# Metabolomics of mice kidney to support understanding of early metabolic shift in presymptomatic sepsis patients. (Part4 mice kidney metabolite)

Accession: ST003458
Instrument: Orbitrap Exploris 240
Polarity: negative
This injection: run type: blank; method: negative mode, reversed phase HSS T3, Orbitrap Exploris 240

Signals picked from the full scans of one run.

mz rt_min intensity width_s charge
195.855 13.09 3.6e4 34 -
493.856 13.09 3.1e4 5 -
261.881 13.09 3.0e4 14 -
128.871 13.09 2.9e4 13 -
204.018 13.10 3.3e4 16 -
328.891 13.10 3.0e4 16 -
102.957 13.10 2.6e4 7 -
343.893 13.10 2.5e4 7 -
199.851 13.11 6.0e4 17 -
597.790 13.11 4.4e4 31 -
115.957 13.11 4.1e4 3 -
500.784 13.11 4.0e4 20 -
561.865 13.11 3.9e4 24 -
135.895 13.11 3.8e4 5 -
186.853 13.11 3.7e4 46 -
186.934 13.11 3.7e4 41 -
231.871 13.12 4.5e4 39 -
556.720 13.12 4.0e4 15 -
679.705 13.12 3.2e4 9 -
215.934 13.12 3.2e4 11 -
466.796 13.12 2.7e4 6 -
519.778 13.13 3.6e4 16 -
251.915 13.13 3.3e4 23 -
178.960 13.13 2.7e4 5 -
256.921 13.13 2.6e4 8 -
494.815 13.13 2.5e4 6 -
203.074 13.13 2.5e4 5 -
189.858 13.15 4.3e4 114 -
270.971 13.15 3.9e4 38 -
488.779 13.15 3.7e4 5 -
330.827 13.15 3.2e4 11 -
349.903 13.16 3.3e4 38 -
507.876 13.17 3.8e4 85 -
297.864 13.17 3.3e4 16 -
644.850 13.17 3.0e4 13 -
121.923 13.18 4.2e4 51 -
417.849 13.18 4.1e4 5 -
191.946 13.18 3.3e4 22 -
189.940 13.18 3.1e4 7 -
99.962 13.18 2.9e4 19 -
100.953 13.18 2.6e4 14 -
336.879 13.18 2.4e4 6 -
343.893 13.19 3.4e4 6 -
754.740 13.20 4.1e4 40 -
256.867 13.20 3.9e4 22 -
342.825 13.20 3.7e4 11 -
437.814 13.20 3.7e4 42 -
181.907 13.20 3.2e4 5 -
426.103 13.20 2.9e4 7 -
483.791 13.20 2.6e4 7 -
276.896 13.20 2.6e4 11 -
223.901 13.21 1.2e5 14 -
556.719 13.21 3.2e4 5 -
583.810 13.21 3.1e4 9 -
369.877 13.21 2.5e4 5 -
115.957 13.22 3.1e4 5 -
319.890 13.22 3.0e4 22 -
335.881 13.22 2.6e4 7 -
414.851 13.23 3.2e4 17 -
340.203 13.23 3.1e4 7 -
159.887 13.24 3.5e4 6 -
464.880 13.24 3.0e4 6 -
297.925 13.24 2.9e4 20 -
228.897 13.25 3.6e4 16 -
579.812 13.25 3.6e4 9 -
538.800 13.25 3.3e4 5 -
619.767 13.25 3.1e4 14 -
355.849 13.25 2.8e4 24 -
84.991 13.25 2.5e4 7 -
522.776 13.27 3.1e4 7 -
464.803 13.27 3.0e4 14 -
325.907 13.28 4.3e4 20 -
294.880 13.28 3.5e4 55 -
418.846 13.28 3.2e4 20 -
215.934 13.29 3.9e4 5 -
130.940 13.29 3.0e4 10 -
197.808 13.29 2.9e4 7 -
778.711 13.29 2.7e4 4 -
236.920 13.29 2.6e4 21 -
306.908 13.29 2.6e4 5 -
524.775 13.30 3.9e4 37 -
262.858 13.30 3.5e4 20 -
206.855 13.30 3.5e4 26 -
130.984 13.30 3.0e4 8 -
219.951 13.31 9.9e4 9 -
660.709 13.31 3.8e4 4 -
147.942 13.31 3.6e4 36 -
305.860 13.32 3.9e4 49 -
154.974 13.32 3.4e4 7 -
228.897 13.32 3.4e4 5 -
141.936 13.32 3.0e4 5 -
342.825 13.32 3.0e4 3 -
221.842 13.32 2.6e4 5 -
218.952 13.32 2.4e4 9 -
166.994 13.33 4.1e4 36 -
227.796 13.34 4.1e4 29 -
202.929 13.34 3.5e4 20 -
462.878 13.35 7.0e4 7 -
190.888 13.35 4.8e4 47 -
320.833 13.35 3.6e4 18 -
193.839 13.35 3.4e4 23 -
343.893 13.35 2.9e4 5 -
588.821 13.35 2.4e4 5 -
624.755 13.36 4.4e4 60 -
324.835 13.36 3.9e4 51 -
266.896 13.36 3.9e4 21 -
520.910 13.36 3.8e4 22 -
550.799 13.36 3.5e4 40 -
204.018 13.36 3.4e4 11 -
233.890 13.36 3.0e4 4 -
250.884 13.36 2.7e4 7 -
223.901 13.38 1.0e5 10 -
126.874 13.38 4.8e4 24 -
149.004 13.38 3.8e4 38 -
672.780 13.38 3.6e4 16 -
517.779 13.38 3.1e4 5 -
128.871 13.38 3.0e4 5 -
270.971 13.39 3.8e4 50 -
168.836 13.39 3.4e4 22 -
556.720 13.39 3.0e4 15 -
203.844 13.40 3.0e4 8 -
187.889 13.40 2.4e4 3 -
205.014 13.41 5.8e4 9 -
308.864 13.41 3.9e4 7 -
538.801 13.41 3.0e4 18 -
644.850 13.42 3.0e4 19 -
223.902 13.43 9.5e4 5 -
187.098 13.43 3.6e4 7 -
474.781 13.43 3.5e4 26 -
522.776 13.43 2.6e4 5 -
215.934 13.44 5.5e4 18 -
398.887 13.44 4.1e4 34 -
135.895 13.44 4.0e4 4 -
579.813 13.44 3.4e4 9 -
597.790 13.44 2.6e4 5 -
173.876 13.44 2.6e4 5 -
244.884 13.45 3.8e4 6 -
778.711 13.45 3.4e4 7 -
256.921 13.45 3.1e4 13 -
147.935 13.45 2.8e4 18 -
643.778 13.45 2.4e4 12 -
251.938 13.46 3.0e4 27 -
162.934 13.47 3.7e4 11 -
257.919 13.47 3.7e4 33 -
204.974 13.47 3.5e4 15 -
290.890 13.47 3.4e4 14 -
210.916 13.47 2.6e4 16 -
84.991 13.47 2.6e4 5 -
325.906 13.49 3.4e4 34 -
115.957 13.49 3.3e4 14 -
619.767 13.49 3.2e4 14 -
188.888 13.49 3.2e4 8 -
339.858 13.49 3.1e4 9 -
500.784 13.49 3.0e4 6 -
519.778 13.49 3.0e4 5 -
96.960 13.49 3.0e4 13 -
744.784 13.49 2.7e4 4 -
157.863 13.50 3.6e4 35 -
335.881 13.50 2.7e4 15 -
223.901 13.51 1.1e5 13 -
327.831 13.51 3.0e4 16 -
466.795 13.51 3.0e4 10 -
123.911 13.51 2.9e4 5 -
178.904 13.52 3.2e4 29 -
141.936 13.52 2.5e4 4 -
570.845 13.52 2.4e4 5 -
159.887 13.53 2.9e4 18 -
146.884 13.54 3.7e4 18 -
544.819 13.54 3.5e4 54 -
191.843 13.54 2.7e4 20 -
450.843 13.54 2.7e4 6 -
187.098 13.54 2.7e4 5 -
535.807 13.54 2.7e4 9 -
302.874 13.55 4.0e4 43 -
306.908 13.55 3.2e4 6 -
160.893 13.55 3.0e4 16 -
181.907 13.55 3.0e4 16 -
101.981 13.55 3.0e4 7 -
583.810 13.55 2.8e4 6 -
117.000 13.55 2.6e4 6 -
135.895 13.56 2.8e4 11 -
657.717 13.56 2.7e4 9 -
309.857 13.57 4.9e4 111 -
349.867 13.57 4.7e4 32 -
330.899 13.57 4.5e4 93 -
250.884 13.57 3.5e4 14 -
115.903 13.57 3.2e4 20 -
262.858 13.57 3.2e4 3 -
276.896 13.57 3.2e4 14 -
218.952 13.57 3.2e4 12 -
148.939 13.57 3.0e4 14 -
520.910 13.57 2.9e4 20 -
738.767 13.58 4.2e4 20 -
210.867 13.58 3.3e4 27 -
350.858 13.58 3.1e4 22 -
256.868 13.58 2.9e4 3 -
248.922 13.58 2.5e4 10 -
672.780 13.59 4.2e4 10 -
654.720 13.59 2.4e4 8 -
297.864 13.61 4.4e4 15 -
611.718 13.61 4.1e4 7 -
561.865 13.61 4.1e4 16 -
624.707 13.61 3.4e4 8 -
251.938 13.61 3.4e4 36 -
319.889 13.61 3.2e4 8 -
228.897 13.61 2.8e4 10 -
219.951 13.62 1.1e5 33 -
191.932 13.62 4.9e4 31 -
342.825 13.62 3.4e4 14 -
526.810 13.62 3.2e4 9 -
602.765 13.62 2.6e4 5 -
494.815 13.62 2.6e4 7 -
128.871 13.62 2.6e4 10 -
344.864 13.62 2.5e4 4 -
187.904 13.62 2.4e4 4 -
199.887 13.63 3.4e4 17 -
99.962 13.63 3.4e4 15 -
141.936 13.63 2.8e4 4 -
244.884 13.63 2.7e4 7 -
518.831 13.64 5.6e4 11 -
414.850 13.64 3.2e4 8 -
339.807 13.64 2.9e4 13 -
426.103 13.64 2.8e4 7 -
396.877 13.64 2.6e4 9 -
355.849 13.65 3.1e4 5 -
374.132 13.65 2.9e4 15 -
384.873 13.66 4.4e4 24 -
261.881 13.66 3.7e4 9 -
365.884 13.66 3.7e4 57 -
176.949 13.66 3.4e4 16 -
556.720 13.66 2.8e4 14 -
204.974 13.66 2.4e4 3 -
131.935 13.67 3.9e4 23 -
597.790 13.67 3.5e4 9 -
221.842 13.67 2.6e4 5 -
229.862 13.68 4.7e4 18 -
115.903 13.68 3.7e4 13 -
216.870 13.68 2.7e4 8 -
231.871 13.69 3.8e4 25 -
154.974 13.69 3.5e4 14 -
191.843 13.69 3.1e4 6 -
206.855 13.69 3.1e4 6 -
168.836 13.69 2.9e4 12 -
84.991 13.69 2.8e4 9 -
233.890 13.71 4.8e4 24 -
274.960 13.71 4.2e4 10 -
455.786 13.71 2.9e4 3 -
96.960 13.71 2.8e4 5 -
130.984 13.72 3.7e4 4 -
191.946 13.72 3.6e4 16 -
224.909 13.72 3.3e4 14 -
617.767 13.72 3.2e4 5 -
327.906 13.72 3.1e4 9 -
418.846 13.72 2.7e4 6 -
304.914 13.73 5.6e4 27 -
463.890 13.73 3.6e4 26 -
147.942 13.73 3.1e4 7 -
522.777 13.73 2.7e4 5 -
321.872 13.73 2.5e4 4 -
197.808 13.74 4.5e4 23 -
488.778 13.74 2.9e4 8 -
519.777 13.74 2.5e4 14 -
251.852 13.74 2.5e4 11 -
388.889 13.74 2.4e4 6 -
654.720 13.75 3.2e4 5 -
203.074 13.75 3.0e4 10 -
160.893 13.75 3.0e4 15 -
278.890 13.76 3.7e4 60 -
669.749 13.76 3.0e4 13 -
493.819 13.76 3.0e4 8 -
189.858 13.77 3.4e4 21 -
218.868 13.77 2.8e4 5 -
186.113 13.77 2.8e4 8 -
172.830 13.77 2.5e4 5 -
624.804 13.78 3.5e4 7 -
339.807 13.78 3.3e4 18 -
159.887 13.78 3.0e4 11 -
102.957 13.78 3.0e4 4 -
128.871 13.78 2.7e4 5 -
159.947 13.78 2.5e4 5 -
450.843 13.78 2.4e4 4 -
151.884 13.79 5.1e4 12 -
135.895 13.79 3.6e4 11 -
778.710 13.79 3.2e4 9 -
181.907 13.79 2.9e4 10 -
488.808 13.79 2.5e4 7 -
223.901 13.80 1.0e5 15 -
451.808 13.80 4.1e4 75 -
136.906 13.80 3.7e4 60 -
308.864 13.80 3.4e4 9 -
149.004 13.80 3.3e4 18 -
256.921 13.80 3.0e4 5 -
101.981 13.80 2.4e4 5 -
327.831 13.81 3.6e4 5 -
256.867 13.81 3.5e4 5 -
195.855 13.81 3.0e4 21 -
274.960 13.81 3.0e4 6 -
187.904 13.81 2.7e4 9 -
498.850 13.81 2.6e4 14 -
790.695 13.81 2.6e4 7 -
367.877 13.81 2.5e4 5 -
591.762 13.83 3.2e4 6 -
89.941 13.83 3.1e4 18 -
289.895 13.83 3.0e4 20 -
100.953 13.83 3.0e4 7 -
220.814 13.83 2.8e4 7 -
187.098 13.84 3.5e4 20 -
155.897 13.84 3.3e4 14 -
324.846 13.84 3.1e4 11 -
266.919 13.84 2.7e4 10 -
550.799 13.85 4.1e4 9 -
349.903 13.85 3.3e4 32 -
541.824 13.85 3.3e4 7 -
266.896 13.85 3.3e4 18 -
204.974 13.85 2.6e4 5 -
227.796 13.86 3.3e4 4 -
369.877 13.86 3.0e4 4 -
679.705 13.86 2.7e4 10 -
619.767 13.87 3.8e4 15 -
147.939 13.87 3.3e4 43 -
340.203 13.87 3.3e4 12 -
173.876 13.87 3.0e4 6 -
147.935 13.87 2.8e4 10 -
210.867 13.87 2.7e4 10 -
538.801 13.88 3.3e4 12 -
193.997 13.88 2.8e4 8 -
218.868 13.89 2.9e4 9 -
654.720 13.89 2.7e4 3 -
478.777 13.90 4.0e4 30 -
136.872 13.90 3.2e4 7 -
236.880 13.90 3.1e4 11 -
482.811 13.90 3.0e4 6 -
606.788 13.90 2.9e4 9 -
343.893 13.90 2.6e4 9 -
426.829 13.91 4.2e4 43 -
232.840 13.91 3.0e4 34 -
172.893 13.91 2.7e4 4 -
305.860 13.92 4.7e4 28 -
316.801 13.92 4.6e4 80 -
418.846 13.92 3.3e4 12 -
168.836 13.92 3.1e4 9 -
624.707 13.92 3.0e4 7 -
261.881 13.92 2.9e4 14 -
660.710 13.92 2.9e4 5 -
201.859 13.92 2.5e4 5 -
396.877 13.92 2.5e4 7 -
454.134 13.93 3.2e4 8 -
669.749 13.93 3.1e4 10 -
134.988 13.93 2.6e4 5 -
248.922 13.93 2.5e4 5 -
224.909 13.95 3.4e4 11 -
556.720 13.95 2.9e4 6 -
464.802 13.95 2.8e4 5 -
335.881 13.95 2.8e4 8 -
191.932 13.96 4.3e4 8 -
294.869 13.96 3.9e4 47 -
182.902 13.97 4.3e4 91 -
209.919 13.97 3.7e4 7 -
173.876 13.97 3.2e4 4 -
520.910 13.97 3.0e4 14 -
195.811 13.97 3.0e4 3 -
246.908 13.97 2.9e4 12 -
342.825 13.97 2.9e4 8 -
188.888 13.97 2.7e4 9 -
227.796 13.98 3.7e4 6 -
324.835 13.98 3.5e4 38 -
398.887 13.98 3.2e4 3 -
519.778 13.98 3.1e4 5 -
178.949 13.98 2.8e4 8 -
369.877 13.98 2.5e4 13 -
327.831 13.99 3.2e4 26 -
159.947 13.99 3.2e4 9 -
325.906 13.99 3.2e4 5 -
236.920 13.99 2.5e4 15 -
204.018 13.99 2.5e4 11 -
134.875 13.99 2.4e4 3 -
146.884 14.00 4.1e4 12 -
172.830 14.00 2.9e4 9 -
135.895 14.00 2.8e4 3 -
115.957 14.01 3.4e4 10 -
327.907 14.01 3.1e4 8 -
660.710 14.02 5.9e4 10 -
164.836 14.02 4.4e4 63 -
187.889 14.02 3.2e4 14 -
624.804 14.02 3.0e4 6 -
678.796 14.02 2.9e4 11 -
622.761 14.03 5.3e4 95 -
147.935 14.03 3.4e4 19 -
644.850 14.03 3.2e4 21 -
206.855 14.03 3.1e4 17 -
579.814 14.04 3.5e4 15 -
151.884 14.04 2.5e4 8 -
793.691 14.06 3.4e4 32 -
611.717 14.06 3.0e4 3 -
766.694 14.06 2.8e4 6 -
220.945 14.06 2.6e4 7 -
396.877 14.06 2.5e4 10 -
171.932 14.06 2.5e4 8 -
308.864 14.07 4.6e4 12 -
210.867 14.07 3.3e4 10 -
